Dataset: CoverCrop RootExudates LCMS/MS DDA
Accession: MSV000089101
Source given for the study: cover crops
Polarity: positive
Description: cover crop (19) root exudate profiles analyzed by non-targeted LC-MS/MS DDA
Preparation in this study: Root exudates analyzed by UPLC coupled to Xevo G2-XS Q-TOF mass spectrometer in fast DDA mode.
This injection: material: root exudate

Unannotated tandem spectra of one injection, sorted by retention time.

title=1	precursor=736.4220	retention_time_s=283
133.087 | 100
719.411 | 85
736.426 | 50
155.071 | 36
177.114 | 36
719.443 | 23
437.245 | 20
287.150 | 20
490.740 | 18
305.164 | 17
$$$$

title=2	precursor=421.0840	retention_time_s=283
215.060 | 100
215.050 | 60
247.059 | 52
363.066 | 43
306.107 | 31
149.022 | 30
245.092 | 24
273.103 | 23
286.132 | 21
248.065 | 20
$$$$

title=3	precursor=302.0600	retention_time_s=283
123.009 | 100
132.015 | 60
204.979 | 39
93.990 | 26
167.996 | 24
93.985 | 24
160.998 | 21
149.025 | 19
114.092 | 18
220.132 | 17
$$$$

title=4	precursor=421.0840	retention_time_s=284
215.053 | 100
247.063 | 71
363.070 | 46
112.114 | 36
257.097 | 34
207.063 | 33
331.120 | 31
333.134 | 30
108.049 | 27
305.095 | 26
$$$$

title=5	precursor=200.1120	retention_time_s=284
184.112 | 100
185.119 | 63
156.081 | 15
154.066 | 12
172.076 | 11
157.089 | 10
186.123 | 4
172.084 | 3
122.025 | 3
127.053 | 2
$$$$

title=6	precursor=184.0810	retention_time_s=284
168.079 | 100
182.099 | 74
169.092 | 54
153.062 | 36
141.072 | 35
128.060 | 31
167.076 | 22
157.092 | 22
157.083 | 18
154.066 | 18
$$$$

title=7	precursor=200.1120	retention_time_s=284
184.112 | 100
185.119 | 66
156.081 | 16
157.089 | 12
172.077 | 12
154.066 | 11
186.125 | 5
158.097 | 2
128.063 | 2
78.035 | 2
$$$$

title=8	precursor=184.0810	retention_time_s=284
168.081 | 100
169.088 | 86
182.099 | 55
128.062 | 47
129.070 | 14
115.058 | 13
154.068 | 12
141.069 | 12
84.962 | 12
157.094 | 11
$$$$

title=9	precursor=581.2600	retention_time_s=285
305.095 | 100
387.056 | 72
489.750 | 71
374.781 | 58
305.114 | 51
371.202 | 48
339.046 | 42
299.085 | 41
367.033 | 41
452.180 | 39
$$$$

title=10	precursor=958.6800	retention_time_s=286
958.672 | 100
697.715 | 4
829.745 | 3
956.647 | 2
304.137 | 2
424.008 | 2
936.923 | 2
394.957 | 2
149.038 | 1
727.376 | 1
$$$$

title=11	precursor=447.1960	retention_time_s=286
210.137 | 100
279.213 | 88
160.052 | 79
305.160 | 69
314.114 | 65
403.126 | 64
407.166 | 62
348.174 | 49
200.142 | 48
268.246 | 48
$$$$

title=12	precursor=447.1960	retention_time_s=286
405.942 | 100
116.109 | 94
430.218 | 88
385.221 | 83
242.987 | 79
274.139 | 77
138.101 | 75
303.145 | 75
429.256 | 75
254.127 | 72
$$$$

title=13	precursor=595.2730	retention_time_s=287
227.134 | 100
472.895 | 72
578.502 | 71
295.130 | 61
495.219 | 52
537.259 | 52
495.286 | 46
503.248 | 42
84.082 | 38
505.686 | 37
$$$$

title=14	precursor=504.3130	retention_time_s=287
133.087 | 100
143.106 | 26
262.158 | 25
342.200 | 23
283.180 | 19
392.182 | 16
324.761 | 15
89.065 | 15
482.706 | 15
389.222 | 14
$$$$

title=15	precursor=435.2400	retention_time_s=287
114.089 | 100
263.132 | 83
207.071 | 79
255.061 | 73
268.194 | 69
353.211 | 64
175.081 | 63
105.070 | 62
240.141 | 57
324.076 | 57
$$$$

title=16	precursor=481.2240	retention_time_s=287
232.069 | 100
337.122 | 30
274.096 | 27
323.255 | 26
481.218 | 26
272.114 | 24
366.261 | 23
431.966 | 21
179.077 | 20
114.097 | 19
$$$$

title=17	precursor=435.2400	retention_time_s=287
324.179 | 100
322.266 | 56
399.208 | 49
155.090 | 46
176.139 | 45
137.061 | 43
112.114 | 37
418.321 | 37
207.065 | 35
255.070 | 35
$$$$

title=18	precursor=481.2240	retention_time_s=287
232.070 | 100
272.107 | 35
293.197 | 26
328.261 | 22
167.039 | 21
311.194 | 18
206.086 | 17
463.239 | 17
228.081 | 16
424.264 | 16
$$$$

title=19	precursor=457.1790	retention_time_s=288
439.200 | 100
399.166 | 79
399.184 | 75
440.213 | 63
399.710 | 57
291.185 | 55
387.239 | 55
398.977 | 49
251.134 | 43
392.184 | 40
$$$$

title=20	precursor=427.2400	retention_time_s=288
114.097 | 100
384.141 | 47
409.265 | 36
112.113 | 32
369.221 | 32
114.088 | 29
166.121 | 28
208.127 | 27
341.676 | 26
208.137 | 24
$$$$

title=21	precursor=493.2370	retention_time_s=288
451.790 | 100
476.231 | 77
411.294 | 75
273.113 | 71
148.128 | 68
459.232 | 49
147.086 | 48
206.160 | 47
178.168 | 46
412.209 | 44
$$$$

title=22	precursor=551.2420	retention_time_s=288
454.271 | 100
110.060 | 99
205.103 | 96
138.063 | 88
533.233 | 73
283.111 | 70
263.130 | 65
249.091 | 53
267.165 | 50
493.238 | 50
$$$$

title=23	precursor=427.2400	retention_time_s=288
114.092 | 100
228.159 | 39
215.065 | 27
321.143 | 24
409.317 | 20
114.102 | 19
349.666 | 16
227.174 | 14
368.235 | 13
134.106 | 13
$$$$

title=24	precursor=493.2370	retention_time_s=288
461.735 | 100
436.209 | 78
272.005 | 73
225.132 | 72
337.216 | 67
405.196 | 64
395.290 | 62
149.021 | 60
113.127 | 57
187.087 | 56
$$$$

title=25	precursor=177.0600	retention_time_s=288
103.058 | 100
77.040 | 79
91.054 | 74
105.073 | 37
105.068 | 36
115.054 | 35
149.058 | 33
104.064 | 22
91.061 | 21
121.091 | 18
$$$$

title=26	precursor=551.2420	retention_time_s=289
517.246 | 100
344.092 | 63
490.252 | 53
452.067 | 50
249.089 | 46
297.083 | 44
146.069 | 42
370.075 | 40
438.297 | 39
110.062 | 38
$$$$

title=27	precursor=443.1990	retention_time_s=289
425.212 | 100
385.179 | 47
385.190 | 30
217.105 | 27
386.194 | 25
426.221 | 16
208.138 | 13
402.095 | 12
381.229 | 11
174.157 | 10
$$$$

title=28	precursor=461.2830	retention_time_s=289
461.279 | 100
274.773 | 68
386.166 | 58
251.163 | 55
377.146 | 55
151.042 | 54
458.167 | 54
207.074 | 52
222.120 | 52
287.060 | 51
$$$$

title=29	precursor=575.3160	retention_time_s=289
355.168 | 100
250.152 | 50
503.913 | 33
223.032 | 32
222.149 | 32
557.297 | 30
447.275 | 28
529.169 | 27
191.037 | 27
117.065 | 24
$$$$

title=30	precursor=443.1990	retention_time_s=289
425.219 | 100
385.180 | 48
426.223 | 43
371.252 | 27
386.182 | 24
250.170 | 22
348.149 | 18
385.195 | 16
386.197 | 15
100.121 | 13
$$$$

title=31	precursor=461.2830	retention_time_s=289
288.192 | 100
98.104 | 68
137.105 | 64
358.182 | 61
411.228 | 61
418.245 | 54
242.166 | 53
214.138 | 52
210.148 | 48
308.230 | 48
$$$$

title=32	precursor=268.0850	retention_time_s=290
160.112 | 100
105.069 | 31
133.103 | 31
135.123 | 27
169.118 | 26
105.075 | 25
251.076 | 22
167.053 | 21
195.131 | 21
222.151 | 20
$$$$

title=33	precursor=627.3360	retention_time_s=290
571.172 | 100
582.272 | 97
483.357 | 92
141.107 | 89
311.185 | 79
408.133 | 77
569.165 | 73
271.051 | 71
332.161 | 66
195.034 | 65
$$$$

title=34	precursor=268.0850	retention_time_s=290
160.113 | 100
163.116 | 21
167.058 | 20
250.112 | 19
133.099 | 17
164.115 | 15
250.103 | 14
119.080 | 12
93.071 | 11
105.070 | 10
$$$$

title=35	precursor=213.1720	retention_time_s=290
199.136 | 100
186.088 | 61
170.093 | 38
157.104 | 35
143.053 | 32
186.096 | 32
199.110 | 31
106.034 | 31
171.043 | 27
95.088 | 26
$$$$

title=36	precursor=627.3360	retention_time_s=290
345.138 | 100
120.089 | 53
161.065 | 41
388.324 | 41
425.289 | 40
378.163 | 36
138.056 | 35
563.212 | 34
523.142 | 34
470.286 | 33
$$$$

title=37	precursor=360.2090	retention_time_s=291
300.217 | 100
187.111 | 66
221.151 | 52
107.090 | 43
239.220 | 41
300.201 | 40
146.103 | 40
206.124 | 38
205.127 | 36
116.070 | 34
$$$$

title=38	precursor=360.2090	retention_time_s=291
116.073 | 100
300.217 | 87
251.130 | 81
271.169 | 72
279.140 | 63
179.119 | 61
188.126 | 52
278.137 | 43
187.116 | 41
259.148 | 36
$$$$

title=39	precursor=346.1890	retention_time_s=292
205.099 | 100
286.195 | 92
287.172 | 82
112.113 | 57
305.131 | 44
264.170 | 34
288.188 | 34
204.117 | 27
231.114 | 27
163.051 | 26
$$$$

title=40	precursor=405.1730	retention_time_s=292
365.194 | 100
347.181 | 10
307.155 | 9
286.187 | 5
307.184 | 4
234.089 | 4
387.186 | 4
207.077 | 4
267.178 | 4
114.094 | 4
$$$$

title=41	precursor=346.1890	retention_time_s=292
205.099 | 100
287.179 | 88
286.193 | 74
204.117 | 66
163.050 | 57
305.135 | 57
306.135 | 36
144.082 | 27
329.196 | 24
247.117 | 22
$$$$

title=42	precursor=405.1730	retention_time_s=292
365.193 | 100
347.188 | 13
347.179 | 9
148.122 | 7
100.117 | 7
307.138 | 6
307.151 | 6
220.200 | 5
387.266 | 5
210.149 | 5
$$$$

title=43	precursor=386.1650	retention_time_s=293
159.090 | 100
159.100 | 59
130.066 | 54
201.097 | 29
146.061 | 22
118.070 | 21
175.118 | 20
187.090 | 18
132.082 | 18
305.158 | 16
$$$$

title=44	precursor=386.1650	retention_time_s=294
159.093 | 100
132.083 | 18
305.163 | 14
175.114 | 13
146.061 | 13
130.068 | 13
187.097 | 12
320.160 | 10
243.154 | 10
175.123 | 10
$$$$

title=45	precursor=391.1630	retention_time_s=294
204.138 | 100
274.105 | 100
263.134 | 69
112.111 | 67
279.142 | 67
194.118 | 64
250.186 | 64
207.112 | 63
180.046 | 62
261.216 | 62
$$$$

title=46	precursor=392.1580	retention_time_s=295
215.059 | 100
273.096 | 93
114.091 | 61
392.159 | 56
335.117 | 54
305.253 | 51
274.143 | 37
310.163 | 36
250.182 | 35
219.152 | 33
$$$$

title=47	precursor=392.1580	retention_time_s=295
213.204 | 100
249.113 | 94
112.112 | 88
100.114 | 74
273.087 | 73
120.093 | 69
130.091 | 65
219.114 | 61
259.183 | 61
106.077 | 59
$$$$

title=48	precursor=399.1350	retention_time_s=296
149.021 | 100
233.096 | 79
112.117 | 71
284.111 | 65
312.137 | 50
285.192 | 49
206.088 | 49
207.066 | 48
254.120 | 44
114.092 | 42
$$$$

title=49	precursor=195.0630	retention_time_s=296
92.048 | 100
113.963 | 26
165.079 | 11
91.052 | 9
93.069 | 8
95.051 | 8
151.027 | 8
83.051 | 8
179.072 | 7
165.066 | 7
$$$$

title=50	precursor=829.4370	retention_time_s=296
829.438 | 100
626.210 | 2
364.165 | 2
445.206 | 1
641.239 | 1
456.217 | 1
745.409 | 1
745.988 | 1
717.228 | 1
199.082 | 1
$$$$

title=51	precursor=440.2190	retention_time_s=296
133.051 | 100
145.048 | 83
155.023 | 65
85.031 | 53
127.036 | 51
127.042 | 48
155.141 | 46
114.094 | 46
154.128 | 42
115.034 | 39
$$$$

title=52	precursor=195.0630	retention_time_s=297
92.049 | 100
178.077 | 17
107.083 | 10
91.060 | 9
125.100 | 8
72.943 | 8
81.072 | 7
107.051 | 7
79.055 | 7
83.087 | 7
$$$$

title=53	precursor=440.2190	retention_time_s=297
133.050 | 100
297.259 | 63
145.050 | 52
97.027 | 46
198.153 | 33
97.035 | 32
256.231 | 32
254.208 | 28
127.036 | 27
223.072 | 26
$$$$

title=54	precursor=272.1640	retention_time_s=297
172.111 | 100
172.122 | 52
173.118 | 23
190.125 | 10
173.129 | 9
171.113 | 7
169.103 | 6
137.061 | 6
129.064 | 6
183.003 | 6
$$$$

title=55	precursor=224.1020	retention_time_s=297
138.057 | 100
194.104 | 47
139.064 | 45
110.067 | 38
93.064 | 34
97.974 | 33
179.050 | 32
194.096 | 29
98.967 | 27
206.116 | 26
$$$$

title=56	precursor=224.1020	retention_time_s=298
97.969 | 100
194.101 | 63
208.109 | 62
110.062 | 45
138.055 | 41
209.120 | 35
139.063 | 34
136.079 | 33
140.068 | 32
124.898 | 31
$$$$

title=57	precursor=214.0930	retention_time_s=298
186.093 | 100
157.089 | 14
158.095 | 13
199.149 | 13
158.105 | 12
171.101 | 10
185.084 | 8
171.110 | 7
199.138 | 7
168.078 | 6
$$$$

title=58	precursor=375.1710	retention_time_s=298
114.095 | 100
234.151 | 99
287.067 | 97
294.080 | 69
303.185 | 69
183.113 | 67
204.148 | 66
259.150 | 65
277.066 | 64
207.065 | 63
$$$$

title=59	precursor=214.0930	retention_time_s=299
186.090 | 100
157.086 | 34
199.135 | 29
168.079 | 14
130.071 | 12
133.078 | 11
158.106 | 10
181.099 | 9
157.079 | 9
79.056 | 9
$$$$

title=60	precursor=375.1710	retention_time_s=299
207.078 | 100
304.230 | 56
294.170 | 53
127.067 | 49
375.175 | 49
275.141 | 47
259.138 | 46
301.146 | 45
242.043 | 44
276.171 | 44
$$$$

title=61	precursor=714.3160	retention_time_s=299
714.319 | 100
650.319 | 31
650.349 | 17
651.346 | 11
651.315 | 8
361.186 | 6
575.078 | 6
623.299 | 6
679.397 | 6
693.766 | 6
$$$$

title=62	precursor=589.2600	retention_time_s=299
453.234 | 100
383.042 | 74
405.225 | 72
319.171 | 61
366.121 | 60
360.203 | 55
428.672 | 52
475.864 | 51
385.258 | 46
575.331 | 46
$$$$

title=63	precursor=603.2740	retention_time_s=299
524.668 | 100
543.867 | 75
287.052 | 61
460.288 | 55
595.756 | 54
375.709 | 53
432.256 | 52
479.039 | 51
172.078 | 45
247.190 | 44
$$$$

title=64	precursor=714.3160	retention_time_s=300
650.336 | 100
358.959 | 91
651.352 | 57
468.733 | 51
652.174 | 49
651.329 | 47
311.150 | 45
678.468 | 45
651.305 | 41
696.259 | 41
$$$$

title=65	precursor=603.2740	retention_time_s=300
480.099 | 100
385.148 | 61
367.200 | 59
217.118 | 56
355.088 | 55
211.091 | 52
484.350 | 47
568.285 | 46
421.217 | 42
283.057 | 40
$$$$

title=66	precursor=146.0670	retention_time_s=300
130.065 | 100
131.073 | 83
130.075 | 17
91.054 | 14
119.092 | 6
132.075 | 5
91.062 | 5
115.052 | 4
117.072 | 4
77.042 | 4
$$$$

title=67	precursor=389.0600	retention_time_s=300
299.057 | 100
301.066 | 36
300.060 | 35
301.079 | 32
286.049 | 12
372.217 | 11
271.063 | 10
114.089 | 9
372.258 | 9
308.199 | 7
$$$$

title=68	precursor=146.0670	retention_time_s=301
130.066 | 100
131.072 | 49
103.065 | 10
103.055 | 7
144.082 | 6
118.070 | 4
91.057 | 3
117.070 | 3
91.063 | 2
115.053 | 2
$$$$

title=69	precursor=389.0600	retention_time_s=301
299.056 | 100
301.071 | 50
300.065 | 40
300.085 | 11
349.231 | 9
155.125 | 9
247.139 | 8
371.154 | 8
165.146 | 7
290.185 | 7
$$$$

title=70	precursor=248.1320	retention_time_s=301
178.087 | 100
150.093 | 72
160.079 | 20
133.100 | 18
220.170 | 17
119.083 | 15
133.063 | 14
218.120 | 14
149.070 | 12
160.110 | 12
$$$$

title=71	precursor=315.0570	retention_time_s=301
299.056 | 100
300.062 | 34
254.059 | 30
254.070 | 8
231.187 | 7
282.056 | 6
271.064 | 5
270.049 | 4
297.040 | 4
242.060 | 4
$$$$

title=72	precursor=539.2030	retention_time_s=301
232.067 | 100
330.145 | 96
177.119 | 40
509.738 | 35
241.174 | 34
376.134 | 34
296.215 | 32
265.124 | 29
478.308 | 29
522.187 | 29
$$$$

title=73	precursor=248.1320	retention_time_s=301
178.087 | 100
150.092 | 59
160.077 | 32
150.099 | 20
136.074 | 15
176.108 | 14
107.083 | 12
179.092 | 11
160.114 | 9
122.097 | 9
$$$$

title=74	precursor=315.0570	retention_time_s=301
299.056 | 100
254.057 | 30
300.059 | 25
271.064 | 13
270.050 | 12
242.066 | 6
231.184 | 6
226.061 | 6
300.074 | 6
255.069 | 5
$$$$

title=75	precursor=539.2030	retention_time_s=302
330.146 | 100
522.201 | 75
232.069 | 58
389.817 | 41
228.065 | 39
324.216 | 33
184.080 | 22
521.229 | 21
124.042 | 20
480.081 | 20
$$$$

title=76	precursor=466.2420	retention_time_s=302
466.238 | 100
431.212 | 45
146.097 | 26
410.075 | 19
220.101 | 18
278.137 | 17
299.143 | 17
448.232 | 15
179.111 | 15
193.062 | 15
$$$$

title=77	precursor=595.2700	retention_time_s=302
208.139 | 100
273.147 | 80
572.768 | 76
250.144 | 74
191.055 | 72
567.296 | 71
441.187 | 70
265.113 | 61
561.210 | 61
405.312 | 57
$$$$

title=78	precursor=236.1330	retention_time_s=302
178.124 | 100
146.097 | 21
179.125 | 13
163.098 | 11
131.074 | 4
123.071 | 3
105.072 | 3
188.061 | 3
219.019 | 3
179.134 | 3
$$$$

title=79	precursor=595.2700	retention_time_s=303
595.269 | 100
365.197 | 12
313.096 | 11
359.108 | 11
454.470 | 10
458.054 | 10
336.238 | 8
556.712 | 8
556.926 | 7
568.744 | 7
$$$$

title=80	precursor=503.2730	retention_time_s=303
201.099 | 100
146.061 | 69
158.096 | 43
397.258 | 39
219.165 | 36
503.266 | 24
263.152 | 22
329.185 | 22
175.121 | 21
160.126 | 21
$$$$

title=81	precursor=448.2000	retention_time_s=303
387.234 | 100
149.026 | 100
101.124 | 85
263.026 | 79
430.232 | 79
147.078 | 74
287.062 | 73
441.041 | 63
243.057 | 59
144.102 | 58
$$$$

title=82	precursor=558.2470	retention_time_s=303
377.195 | 100
558.242 | 63
540.378 | 33
540.303 | 29
317.044 | 24
515.323 | 24
159.095 | 20
305.191 | 19
376.192 | 18
382.229 | 17
$$$$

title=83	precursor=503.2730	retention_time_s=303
201.096 | 100
158.098 | 45
177.101 | 27
332.154 | 26
397.255 | 25
201.111 | 23
266.169 | 22
486.291 | 22
120.086 | 21
229.104 | 21
$$$$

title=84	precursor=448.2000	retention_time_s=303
90.070 | 100
138.006 | 80
403.258 | 56
221.107 | 55
225.130 | 53
392.203 | 53
191.110 | 52
431.248 | 52
182.150 | 51
114.091 | 50
$$$$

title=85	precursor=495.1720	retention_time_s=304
286.120 | 100
232.074 | 89
184.073 | 28
232.060 | 24
188.085 | 22
478.178 | 20
478.302 | 17
303.115 | 16
477.178 | 15
263.100 | 13
$$$$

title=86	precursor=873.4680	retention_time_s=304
873.468 | 100
444.094 | 5
381.104 | 3
592.179 | 3
843.155 | 3
633.206 | 3
828.660 | 3
831.017 | 3
851.049 | 2
655.367 | 2
$$$$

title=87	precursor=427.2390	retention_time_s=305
125.055 | 100
148.134 | 76
114.092 | 70
409.253 | 69
99.051 | 67
373.245 | 65
115.093 | 59
391.246 | 59
410.243 | 56
387.179 | 52
$$$$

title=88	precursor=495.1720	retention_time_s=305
286.119 | 100
232.070 | 71
184.077 | 49
266.144 | 24
207.064 | 23
344.266 | 20
233.074 | 14
287.170 | 12
455.185 | 12
351.143 | 12
$$$$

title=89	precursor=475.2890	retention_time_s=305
405.221 | 100
457.239 | 76
475.288 | 75
347.284 | 69
220.156 | 57
156.137 | 53
152.055 | 49
157.099 | 43
341.796 | 41
364.270 | 38
$$$$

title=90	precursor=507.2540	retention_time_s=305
473.238 | 100
199.032 | 94
378.258 | 93
357.097 | 79
170.137 | 75
138.132 | 74
491.227 | 65
114.092 | 62
116.109 | 61
489.248 | 61
$$$$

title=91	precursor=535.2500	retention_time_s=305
407.750 | 100
361.193 | 98
114.098 | 96
449.065 | 94
452.327 | 94
473.340 | 94
388.233 | 93
518.151 | 91
131.057 | 85
461.272 | 83
$$$$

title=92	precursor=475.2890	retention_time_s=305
116.112 | 100
458.248 | 98
275.156 | 86
158.124 | 73
371.196 | 70
290.737 | 66
266.215 | 55
377.273 | 52
174.152 | 50
205.092 | 50
$$$$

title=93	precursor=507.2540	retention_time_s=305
463.203 | 100
194.114 | 93
293.129 | 90
286.150 | 87
464.339 | 85
464.305 | 76
154.122 | 74
216.167 | 67
153.088 | 66
381.173 | 63
$$$$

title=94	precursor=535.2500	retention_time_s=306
351.251 | 100
407.787 | 88
395.680 | 68
289.104 | 57
341.022 | 48
182.150 | 46
464.847 | 45
168.027 | 45
478.349 | 45
422.206 | 41
$$$$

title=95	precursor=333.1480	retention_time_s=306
293.175 | 100
210.083 | 56
233.054 | 53
95.084 | 52
143.089 | 48
227.121 | 48
234.151 | 48
316.282 | 42
226.129 | 42
84.959 | 39
$$$$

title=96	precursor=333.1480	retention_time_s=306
232.904 | 100
251.100 | 52
293.165 | 39
204.978 | 36
192.129 | 34
293.139 | 34
204.078 | 32
114.095 | 31
239.145 | 31
271.197 | 31
$$$$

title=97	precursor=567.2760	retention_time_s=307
378.254 | 100
532.319 | 87
550.228 | 64
336.230 | 58
229.103 | 54
550.247 | 54
519.254 | 51
302.086 | 47
287.088 | 44
123.086 | 42
$$$$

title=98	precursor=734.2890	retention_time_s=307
453.055 | 100
408.050 | 71
369.074 | 53
215.145 | 49
670.306 | 49
670.286 | 46
568.299 | 41
409.052 | 39
452.037 | 35
671.307 | 32
$$$$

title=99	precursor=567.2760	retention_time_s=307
286.025 | 100
207.070 | 83
220.991 | 73
224.135 | 62
302.106 | 60
331.763 | 55
184.072 | 51
367.137 | 50
465.107 | 50
282.127 | 49
$$$$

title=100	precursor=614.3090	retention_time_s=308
453.037 | 100
420.193 | 96
505.261 | 70
165.004 | 68
596.402 | 68
556.074 | 64
207.063 | 58
365.139 | 57
501.451 | 57
345.134 | 55
$$$$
